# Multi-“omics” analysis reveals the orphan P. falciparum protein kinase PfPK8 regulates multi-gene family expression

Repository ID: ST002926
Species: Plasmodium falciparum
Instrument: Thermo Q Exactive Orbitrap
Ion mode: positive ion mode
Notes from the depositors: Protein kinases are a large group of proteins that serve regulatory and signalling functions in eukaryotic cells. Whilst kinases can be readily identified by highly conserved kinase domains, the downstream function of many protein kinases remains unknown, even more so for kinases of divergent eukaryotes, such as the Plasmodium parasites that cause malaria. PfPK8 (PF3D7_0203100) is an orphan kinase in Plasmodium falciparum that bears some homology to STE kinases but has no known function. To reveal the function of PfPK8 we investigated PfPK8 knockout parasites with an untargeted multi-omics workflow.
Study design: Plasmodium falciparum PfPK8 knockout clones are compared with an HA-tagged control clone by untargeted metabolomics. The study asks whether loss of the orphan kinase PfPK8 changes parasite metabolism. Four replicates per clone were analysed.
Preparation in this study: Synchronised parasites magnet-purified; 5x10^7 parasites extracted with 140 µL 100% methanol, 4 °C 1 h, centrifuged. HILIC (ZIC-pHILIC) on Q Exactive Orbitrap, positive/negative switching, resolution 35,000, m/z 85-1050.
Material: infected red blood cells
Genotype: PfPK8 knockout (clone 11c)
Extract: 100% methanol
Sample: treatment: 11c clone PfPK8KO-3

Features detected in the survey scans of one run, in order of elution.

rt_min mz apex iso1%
12.28 165.076 1.1e5 -
12.30 301.151 7.8e5 -
12.30 144.138 5.8e5 -
12.30 278.123 5.6e5 15
12.30 281.136 5.5e5 -
12.30 167.034 4.4e5 -
12.30 227.677 3.2e5 -
12.30 216.159 3.1e5 -
12.30 644.361 3.1e5 40
12.30 111.044 3.0e5 -
12.30 153.054 2.5e5 -
12.30 441.343 2.3e5 -
12.30 288.203 2.3e5 -
12.30 232.154 2.0e5 -
12.30 341.174 1.9e5 -
12.30 132.091 1.8e5 -
12.30 198.097 1.5e5 -
12.30 226.144 1.5e5 -
12.30 129.055 1.4e5 -
12.30 300.130 1.3e5 -
12.30 413.164 1.3e5 -
12.30 97.065 1.2e5 -
12.30 201.576 1.2e5 -
12.30 222.112 1.2e5 -
12.30 216.179 1.2e5 -
12.30 269.040 1.1e5 -
12.30 300.706 1.0e5 -
12.30 787.668 1.0e5 -
12.31 173.092 9.9e5 -
12.31 130.099 6.4e5 -
12.31 130.078 5.3e5 -
12.31 376.137 2.1e5 -
12.31 402.144 1.6e5 -
12.31 453.290 1.1e5 -
12.31 453.424 1.1e5 -
12.33 556.236 1.5e5 -
12.33 526.874 1.2e5 -
12.33 453.412 1.1e5 -
12.35 163.060 3.4e5 -
12.35 340.203 1.7e5 -
12.35 177.087 1.6e5 -
12.35 557.784 1.3e5 -
12.35 225.160 1.1e5 -
12.37 223.074 1.0e5 -
12.38 130.103 2.4e5 -
12.40 130.070 2.2e5 -
12.40 356.755 1.4e5 -
12.40 174.095 1.1e5 -
12.41 428.178 6.2e5 26
12.41 100.112 1.9e5 -
12.41 302.565 1.5e5 73
12.41 130.123 1.3e5 -
12.41 99.044 1.1e5 -
12.43 234.108 7.6e5 -
12.43 244.129 7.3e5 7
12.43 340.216 6.7e5 41
12.43 364.136 4.4e5 -
12.43 212.074 3.7e5 -
12.43 260.197 3.3e5 -
12.43 198.089 2.8e5 -
12.43 453.277 2.2e5 -
12.43 163.076 1.5e5 -
12.43 260.168 1.4e5 -
12.43 194.085 1.3e5 -
12.43 131.084 1.3e5 -
12.43 177.623 1.1e5 -
12.43 221.175 1.1e5 -
12.44 574.095 3.3e5 22
12.44 633.262 3.1e5 43
12.44 304.150 2.8e5 -
12.44 162.050 2.2e5 -
12.44 669.179 2.1e5 47
12.44 135.113 1.7e5 -
12.44 215.128 1.5e5 -
12.44 300.166 1.4e5 -
12.46 212.112 1.0e6 7
12.46 235.164 7.4e5 -
12.46 344.091 7.4e5 17
12.46 140.068 7.3e5 -
12.46 161.096 4.0e5 -
12.46 370.172 1.8e5 -
12.46 257.149 1.8e5 -
12.46 141.091 1.5e5 -
12.46 113.060 1.4e5 -
12.46 312.165 1.3e5 -
12.46 437.133 1.1e5 -
12.49 347.249 1.3e5 -
12.49 458.188 1.3e5 -
12.49 118.051 1.1e5 -
12.51 118.098 5.5e5 -
12.51 707.075 2.3e5 -
12.51 177.043 2.0e5 -
12.51 179.041 1.6e5 -
12.51 497.059 1.6e5 -
12.51 351.251 1.5e5 -
12.51 232.101 1.1e5 -
12.53 284.099 1.1e6 10
12.53 709.072 9.1e5 19
12.53 719.058 4.6e5 -
12.53 338.050 2.7e5 -
12.53 444.056 2.6e5 -
12.53 147.076 2.4e5 -
12.53 501.054 1.9e5 -
12.53 1192.093 1.5e5 -
12.53 440.143 1.1e5 -
12.54 717.061 1.1e6 -
12.54 118.095 5.7e5 -
12.54 553.059 2.7e5 -
12.54 1196.084 1.7e5 -
12.54 448.050 1.7e5 -
12.54 342.044 1.5e5 -
12.56 318.130 3.5e5 18
12.56 116.078 1.7e5 -
12.56 605.062 1.5e5 -
12.56 136.062 1.5e5 -
12.56 496.204 1.4e5 -
12.56 1198.080 1.3e5 -
12.56 285.047 1.2e5 -
12.56 606.062 1.1e5 -
12.57 446.053 2.6e5 -
12.57 340.047 2.5e5 -
12.57 336.053 1.3e5 -
12.57 391.053 1.1e5 -
12.57 393.050 1.1e5 -
12.59 607.060 1.7e5 -
12.59 721.054 1.6e5 -
12.60 873.073 1.8e5 -
12.60 874.071 1.7e5 -
12.60 875.071 1.7e5 84
12.62 499.057 2.4e5 -
12.62 555.055 1.8e5 -
12.62 1194.085 1.7e5 -
12.62 550.063 1.4e5 -
12.62 300.156 1.0e5 -
12.64 552.059 3.0e5 -
12.64 551.061 1.9e5 -
12.65 554.056 2.7e5 -
12.65 163.071 1.5e5 -
12.65 556.054 1.3e5 -
12.67 323.064 1.1e6 11
12.67 376.146 1.9e5 -
12.67 872.075 1.6e5 -
12.67 207.077 1.2e5 -
12.68 345.046 3.5e5 -
12.70 233.113 3.0e5 -
12.70 530.251 2.1e5 -
12.70 100.112 1.8e5 -
12.70 340.192 1.6e5 -
12.70 302.565 1.4e5 -
12.72 231.098 8.1e5 -
12.72 203.102 7.6e5 -
12.72 277.103 6.3e5 13
12.72 117.068 3.4e5 -
12.72 322.107 3.1e5 -
12.72 332.561 3.1e5 -
12.72 198.149 2.5e5 -
12.72 203.139 2.2e5 -
12.72 245.149 2.2e5 -
12.72 327.089 1.7e5 -
12.72 200.113 1.5e5 -
12.72 196.105 1.5e5 -
12.72 247.129 1.3e5 -
12.73 231.134 5.7e5 -
12.73 262.128 5.0e5 10
12.73 178.071 3.9e5 -
12.73 224.128 3.7e5 -
12.73 231.170 3.7e5 -
12.73 194.118 2.9e5 -
12.73 234.134 2.6e5 -
12.73 186.136 1.9e5 -
12.73 258.181 1.7e5 -
12.73 212.078 1.7e5 -
12.73 195.122 1.5e5 -
12.73 177.623 1.4e5 -
12.73 342.129 1.2e5 -
12.73 134.045 1.2e5 -
12.73 144.066 1.2e5 -
12.73 213.178 1.2e5 -
12.73 160.097 1.1e5 -
12.73 155.106 1.1e5 -
12.73 173.081 1.1e5 -
12.73 367.027 1.0e5 -
12.75 327.158 4.7e5 -
12.75 340.225 3.2e5 -
12.75 274.092 3.0e5 -
12.75 348.756 1.4e5 -
12.75 327.098 1.3e5 -
12.75 541.241 1.2e5 -
12.76 247.092 4.4e5 -
12.76 241.154 2.2e5 -
12.76 138.052 2.1e5 -
12.76 392.166 1.6e5 -
12.76 115.075 1.6e5 -
12.76 110.071 1.4e5 -
12.76 161.081 1.3e5 -
12.78 172.133 5.2e5 -
12.78 360.140 2.6e5 -
12.78 493.213 2.1e5 -
12.78 275.135 1.0e5 -
12.80 116.059 6.1e5 -
12.80 340.303 4.2e5 44
12.80 340.204 2.1e5 -
12.80 379.153 1.8e5 -
12.80 453.410 1.7e5 -
12.80 182.068 1.5e5 -
12.80 389.253 1.2e5 -
12.81 222.112 1.3e5 -
12.83 147.065 2.0e5 -
12.83 365.085 1.1e5 -
12.84 349.117 7.1e5 13
12.84 116.061 4.0e5 -
12.84 416.106 2.9e5 -
12.84 189.123 2.9e5 -
12.84 395.176 2.3e5 -
12.84 375.222 2.0e5 -
12.84 221.042 1.5e5 -
12.84 204.098 1.5e5 -
12.84 334.186 1.5e5 -
12.84 362.156 1.4e5 -
12.84 143.070 1.3e5 -
12.84 202.144 1.3e5 -
12.84 297.144 1.2e5 -
12.84 442.326 1.1e5 -
12.84 414.292 1.1e5 -
12.86 374.238 8.2e5 -
12.86 400.133 6.0e5 17
12.86 234.077 4.7e5 -
12.86 340.216 4.5e5 42
12.86 226.045 4.1e5 -
12.86 147.044 3.3e5 -
12.86 265.085 2.1e5 -
12.86 212.073 2.1e5 -
12.86 119.049 1.9e5 -
12.86 253.079 1.8e5 -
12.86 393.168 1.7e5 -
12.86 292.102 1.6e5 -
12.86 453.274 1.5e5 -
12.86 428.166 1.5e5 -
12.86 351.250 1.4e5 -
12.86 242.019 1.3e5 -
12.86 473.175 1.3e5 -
12.86 277.731 1.3e5 -
12.86 452.360 1.2e5 -
12.88 559.224 3.1e5 -
12.89 123.044 4.4e5 -
12.89 314.084 1.6e5 -
12.91 363.155 9.2e5 24
12.91 220.037 6.8e5 -
12.91 385.137 1.7e5 -
12.92 182.098 4.5e5 -
12.92 375.244 1.4e5 -
12.92 136.043 1.3e5 -
12.92 183.101 1.1e5 -
12.92 332.258 1.1e5 -
12.92 182.108 1.1e5 -
12.94 329.244 1.6e5 -
12.94 193.082 1.2e5 -
12.96 199.069 4.5e5 -
12.96 229.155 2.2e5 -
12.96 358.160 2.0e5 -
12.96 215.043 1.4e5 -
12.96 797.248 1.3e5 -
12.97 144.982 6.9e5 -
12.97 340.315 2.5e5 -
12.97 159.076 2.0e5 -
12.99 177.086 6.4e5 -
12.99 340.717 1.8e5 -
12.99 453.276 1.6e5 -
13.00 124.039 1.5e5 -
13.04 230.089 2.3e5 -
13.04 100.112 1.9e5 -
13.04 412.304 1.5e5 -
13.06 256.081 8.4e5 12
13.06 340.303 4.3e5 48
13.06 252.095 3.0e5 -
13.06 440.262 2.4e5 -
13.06 414.162 1.8e5 -
13.06 453.410 1.7e5 -
13.06 357.213 1.6e5 -
13.06 340.191 1.4e5 -
13.06 434.207 1.4e5 -
13.06 268.069 1.3e5 -
13.07 320.091 7.5e5 -
13.07 296.085 2.4e5 -
13.07 313.114 2.1e5 -
13.07 217.068 2.1e5 -
13.07 349.766 1.2e5 -
13.07 219.048 1.1e5 -
13.07 322.107 1.1e5 -
13.10 230.137 4.8e5 -
13.10 342.073 2.9e5 -
13.10 348.756 1.1e5 -
13.12 270.120 6.8e5 12
13.12 441.201 2.8e5 -
13.12 220.634 2.4e5 -
13.12 358.047 1.8e5 -
13.12 100.112 1.6e5 -
13.12 146.165 1.4e5 -
13.14 666.131 1.6e5 -
13.15 490.271 1.2e5 -
13.17 257.066 5.7e5 18
13.17 648.121 3.7e5 31
13.17 332.562 3.3e5 -
13.17 324.565 3.3e5 25
13.17 366.132 3.2e5 -
13.17 348.774 2.5e5 -
13.17 130.966 2.4e5 -
13.17 235.172 1.8e5 -
13.17 163.075 1.7e5 -
13.17 307.213 1.4e5 -
13.17 132.965 1.4e5 -
13.17 290.135 1.3e5 -
13.17 321.094 1.3e5 -
13.17 535.107 1.2e5 -
13.17 272.197 1.1e5 -
13.19 162.112 9.3e5 8
13.19 664.116 4.6e5 34
13.19 472.251 3.9e5 18
13.19 495.102 2.1e5 -
13.20 513.126 7.0e5 23
13.20 489.266 6.0e5 -
13.20 285.070 1.2e5 -
13.20 512.283 1.1e5 -
13.20 686.096 1.1e5 -
13.22 245.186 3.1e5 -
13.22 340.315 2.5e5 -
13.23 100.112 1.7e5 -
13.23 540.228 1.2e5 -
13.25 518.246 3.3e5 27
13.27 129.102 2.9e5 -
13.28 200.176 7.9e5 12
13.30 146.118 8.3e5 -
13.30 160.133 6.8e5 7
13.30 352.055 2.1e5 -
13.32 188.035 2.1e5 -
13.32 490.249 2.1e5 -
13.33 204.009 1.4e5 -
13.35 362.076 1.9e5 -
13.35 637.155 1.4e5 -
13.35 186.136 1.2e5 -
13.35 271.069 1.2e5 -
13.35 347.050 1.1e5 -
13.37 203.053 3.6e5 -
13.37 255.095 2.6e5 -
13.37 768.122 1.3e5 -
13.37 362.166 1.3e5 -
13.38 632.288 5.6e5 36
13.38 180.087 4.7e5 -
13.38 654.270 2.6e5 34
13.38 219.027 2.0e5 -
13.38 145.049 1.8e5 -
13.38 311.123 1.5e5 -
13.40 446.261 5.1e5 -
13.40 474.123 2.5e5 -
13.40 308.129 1.5e5 -
13.40 670.243 1.2e5 -
13.41 223.634 3.2e5 -
13.41 275.160 1.9e5 -
13.41 261.119 1.7e5 -
13.41 615.175 1.6e5 -
13.41 327.141 1.5e5 -
13.41 225.160 1.2e5 -
13.41 621.250 1.1e5 -
13.43 123.040 1.4e5 -
13.43 519.178 1.4e5 -
13.43 479.271 1.3e5 -
13.45 198.097 6.1e5 -
13.45 220.093 2.0e5 -
13.45 314.280 1.6e5 -
13.45 237.064 1.5e5 -
13.45 196.133 1.1e5 -
13.46 677.134 2.5e5 -
13.46 351.250 1.7e5 -
13.46 302.565 1.7e5 -
13.46 598.416 1.4e5 -
13.48 348.026 4.3e5 -
13.48 340.217 3.4e5 -
13.48 340.314 2.1e5 45
13.48 308.054 1.8e5 -
13.48 269.074 1.4e5 -
13.49 371.056 2.7e5 -
13.49 285.048 1.5e5 -
13.49 285.241 1.1e5 -
13.49 175.108 1.0e5 -
13.51 389.255 1.1e5 -
13.53 718.116 1.6e5 -
13.53 220.081 1.4e5 -
13.53 307.213 1.1e5 -
13.53 102.091 1.1e5 -
13.54 340.303 5.5e5 43
13.54 426.048 5.4e5 25
13.54 655.154 5.1e5 26
13.54 250.048 4.2e5 -
13.54 1042.196 4.0e5 48
13.54 97.029 3.2e5 -
13.54 385.181 3.2e5 -
13.54 247.128 2.4e5 -
13.54 453.411 2.2e5 -
13.54 136.056 2.0e5 -
13.54 87.016 1.8e5 -
